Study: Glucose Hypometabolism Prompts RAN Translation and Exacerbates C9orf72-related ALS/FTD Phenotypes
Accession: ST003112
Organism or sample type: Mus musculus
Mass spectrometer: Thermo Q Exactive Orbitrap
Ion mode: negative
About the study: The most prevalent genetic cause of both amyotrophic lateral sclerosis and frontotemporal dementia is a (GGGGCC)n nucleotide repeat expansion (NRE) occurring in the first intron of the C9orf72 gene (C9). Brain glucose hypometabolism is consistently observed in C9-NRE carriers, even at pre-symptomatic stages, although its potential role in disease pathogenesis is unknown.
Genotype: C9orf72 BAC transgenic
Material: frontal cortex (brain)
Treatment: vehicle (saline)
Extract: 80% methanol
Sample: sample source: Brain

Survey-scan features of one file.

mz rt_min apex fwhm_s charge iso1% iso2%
147.023 12.44 5.4e4 5 - - -
652.755 12.44 5.3e4 11 - - -
270.986 12.44 4.7e4 35 - - -
330.879 12.44 4.2e4 8 - - -
255.913 12.44 3.5e4 11 - - -
612.800 12.44 3.1e4 6 - - -
273.001 12.44 3.0e4 20 - - -
128.072 12.44 2.5e4 20 - - -
414.857 12.44 2.2e4 25 - - -
252.018 12.46 2.1e5 13 - - -
195.019 12.46 1.5e5 10 - - -
214.996 12.46 9.6e4 10 - - -
130.022 12.46 8.5e4 32 - - -
96.964 12.46 7.3e4 9 - - -
198.959 12.46 5.3e4 23 - - -
96.976 12.46 4.8e4 10 - - -
165.067 12.46 4.6e4 326 - - -
286.981 12.46 4.5e4 27 - - -
96.960 12.46 4.1e4 36 - - -
454.976 12.46 4.1e4 15 - - -
522.942 12.46 4.0e4 13 - - -
171.077 12.46 3.7e4 45 - - -
202.072 12.46 3.6e4 28 - - -
86.025 12.46 3.2e4 53 - - -
219.062 12.46 3.2e4 10 - - -
139.980 12.46 3.1e4 9 - - -
138.030 12.46 3.1e4 14 - - -
73.029 12.49 2.5e5 30 - - -
356.999 12.49 2.1e5 14 - - -
261.028 12.49 1.6e5 13 - - -
304.991 12.49 8.2e4 26 - - -
194.872 12.49 8.0e4 11 - - -
308.057 12.49 7.1e4 18 - - -
342.983 12.49 4.1e4 10 - - -
178.050 12.49 2.2e4 60 - - -
159.102 12.49 2.2e4 40 - - -
187.025 12.49 2.1e4 10 - - -
256.902 12.49 1.9e4 17 - - -
103.040 12.51 1.3e5 42 - - -
608.836 12.51 6.8e4 19 - - -
189.051 12.51 6.7e4 13 - - -
100.004 12.51 6.0e4 326 - - -
261.038 12.51 3.7e4 9 - - -
387.092 12.51 3.2e4 9 - - -
96.959 12.51 2.9e4 18 - - -
150.019 12.51 2.6e4 54 - - -
119.069 12.51 2.2e4 72 - - -
303.053 12.53 1.9e5 9 - - -
252.992 12.53 1.2e5 9 - - -
117.022 12.53 1.1e5 5 - - -
289.115 12.53 9.6e4 10 - - -
363.037 12.53 6.3e4 12 - - -
302.056 12.53 5.4e4 9 - - -
91.029 12.53 4.0e4 330 - - -
251.996 12.53 3.4e4 9 - - -
96.980 12.53 2.9e4 11 - - -
312.977 12.55 5.3e4 13 - - -
146.982 12.55 4.5e4 15 - - -
240.970 12.55 3.2e4 31 - - -
113.061 12.55 3.1e4 46 - - -
134.024 12.55 2.7e4 40 - - -
142.014 12.55 2.1e4 40 - - -
135.020 12.55 2.0e4 17 - - -
168.066 12.55 1.9e4 36 - - -
196.894 12.57 2.1e5 31 - - -
163.025 12.57 5.4e4 49 - - -
147.078 12.57 3.4e4 10 - - -
286.963 12.57 2.4e4 18 - - -
119.001 12.57 2.1e4 36 - - -
227.201 12.57 2.1e4 59 - - -
143.046 12.57 1.9e4 38 - - -
241.217 12.57 1.7e4 9 - - -
170.997 12.59 1.5e5 49 - - -
135.945 12.59 1.2e5 37 - - -
279.566 12.59 9.8e4 14 2 29 -
144.030 12.59 8.2e4 325 - - -
95.025 12.59 4.0e4 64 - - -
199.001 12.59 3.8e4 21 - - -
128.040 12.59 2.9e4 29 - - -
538.818 12.59 2.5e4 19 - - -
146.028 12.59 2.2e4 14 - - -
188.056 12.59 2.1e4 40 - - -
176.035 12.59 1.9e4 54 - - -
223.025 12.59 1.8e4 13 - - -
145.087 12.59 1.8e4 6 - - -
223.082 12.59 1.7e4 36 - - -
151.026 12.59 1.6e4 14 - - -
190.018 12.61 2.0e5 19 - - -
287.995 12.61 1.2e5 17 - - -
137.940 12.61 6.1e4 32 - - -
125.900 12.61 6.0e4 18 - - -
139.007 12.61 5.5e4 34 - - -
428.856 12.61 2.9e4 31 - - -
630.817 12.61 2.7e4 23 - - -
238.891 12.61 2.4e4 19 - - -
157.014 12.61 2.2e4 49 - - -
444.091 12.61 1.9e4 5 - - -
532.841 12.64 4.5e4 21 - - -
458.853 12.64 3.6e4 27 - - -
296.977 12.64 2.9e4 13 - - -
245.012 12.64 2.4e4 10 - - -
366.929 12.64 2.2e4 9 - - -
193.953 12.64 2.0e4 20 - - -
192.067 12.64 1.7e4 30 - - -
402.080 12.64 1.6e4 9 - - -
632.781 12.66 4.0e4 18 - - -
204.999 12.66 2.9e4 48 - - -
482.101 12.66 2.9e4 14 - - -
152.996 12.66 2.3e4 39 - - -
177.019 12.66 1.7e4 44 - - -
172.025 12.68 3.7e4 30 - - -
572.789 12.68 2.3e4 14 - - -
259.012 12.68 1.9e4 16 - - -
111.045 12.68 1.9e4 40 - - -
518.819 12.68 1.6e4 14 - - -
130.014 12.68 1.6e4 10 - - -
432.856 12.70 8.9e4 30 - - -
241.059 12.70 6.8e4 30 - - -
534.804 12.70 6.2e4 31 - - -
474.812 12.70 6.0e4 16 - - -
426.914 12.70 2.3e4 16 - - -
387.010 12.72 1.3e5 13 - - -
378.886 12.72 3.0e4 22 - - -
436.827 12.72 2.2e4 20 - - -
314.064 12.75 5.0e4 12 - - -
163.003 12.75 2.2e4 33 - - -
222.008 12.75 1.7e4 5 - - -
436.802 12.75 1.7e4 13 - - -
83.014 12.75 1.5e4 9 - - -
435.119 12.77 1.5e5 14 1 16 -
136.033 12.77 9.8e4 46 - - -
208.018 12.77 6.5e4 46 - - -
331.984 12.77 5.2e4 20 - - -
141.092 12.77 1.6e4 11 - - -
417.020 12.79 6.1e4 12 - - -
127.004 12.79 6.0e4 17 - - -
434.864 12.79 4.6e4 24 - - -
119.039 12.79 3.5e4 60 - - -
190.036 12.79 2.7e4 20 - - -
336.876 12.79 2.6e4 17 - - -
209.019 12.79 1.8e4 34 - - -
193.014 12.79 1.7e4 33 - - -
153.067 12.79 1.6e4 16 - - -
180.066 12.79 1.5e4 20 - - -
394.846 12.81 2.2e5 20 1 10 -
319.043 12.81 1.7e5 14 1 10 -
352.890 12.81 1.3e5 24 - - -
119.031 12.81 2.6e4 16 - - -
97.029 12.81 1.6e4 7 - - -
236.902 12.83 1.8e5 21 - - -
410.867 12.83 5.7e4 14 - - -
356.861 12.83 4.8e4 21 - - -
454.838 12.83 4.6e4 25 - - -
454.813 12.83 3.0e4 17 - - -
438.853 12.83 2.0e4 13 - - -
111.028 12.83 1.8e4 61 - - -
374.846 12.86 1.2e5 16 1 18 -
255.913 12.86 7.1e4 22 - - -
316.877 12.86 4.4e4 18 - - -
346.947 12.86 3.5e4 18 - - -
472.822 12.86 2.3e4 16 - - -
476.820 12.86 2.0e4 12 - - -
392.857 12.88 1.3e5 17 1 19 -
272.924 12.88 7.2e4 20 - - -
350.901 12.88 6.5e4 17 - - -
256.910 12.88 5.3e4 22 - - -
523.057 12.88 4.8e4 12 - - -
256.917 12.88 3.0e4 22 - - -
229.954 12.88 2.9e4 20 - - -
412.856 12.88 2.6e4 14 - - -
328.937 12.88 2.6e4 21 - - -
452.824 12.88 2.2e4 11 - - -
149.944 12.88 2.0e4 50 - - -
364.958 12.88 1.7e4 11 - - -
366.974 12.88 1.5e4 14 - - -
312.891 12.90 2.1e5 14 - - -
332.890 12.90 1.1e5 18 1 11 -
315.879 12.90 7.0e4 17 - - -
390.868 12.90 6.2e4 14 - - -
296.869 12.90 5.7e4 18 - - -
408.879 12.90 5.5e4 12 - - -
299.863 12.90 4.5e4 35 - - -
220.046 12.90 3.8e4 11 - - -
434.813 12.90 3.8e4 13 - - -
426.889 12.90 3.5e4 12 - - -
280.909 12.90 3.3e4 22 - - -
254.919 12.90 3.3e4 12 - - -
372.857 12.90 2.5e4 13 - - -
470.834 12.90 2.5e4 16 - - -
330.953 12.90 2.4e4 18 - - -
294.880 12.90 2.4e4 12 - - -
338.887 12.90 2.1e4 9 - - -
138.031 12.90 1.9e4 31 - - -
163.051 12.90 1.6e4 16 - - -
154.947 12.90 1.6e4 9 - - -
234.913 12.92 2.3e5 14 - - -
240.018 12.92 1.7e5 12 - - -
161.009 12.92 3.9e4 14 - - -
274.872 12.92 3.1e4 20 - - -
235.913 12.92 2.7e4 16 - - -
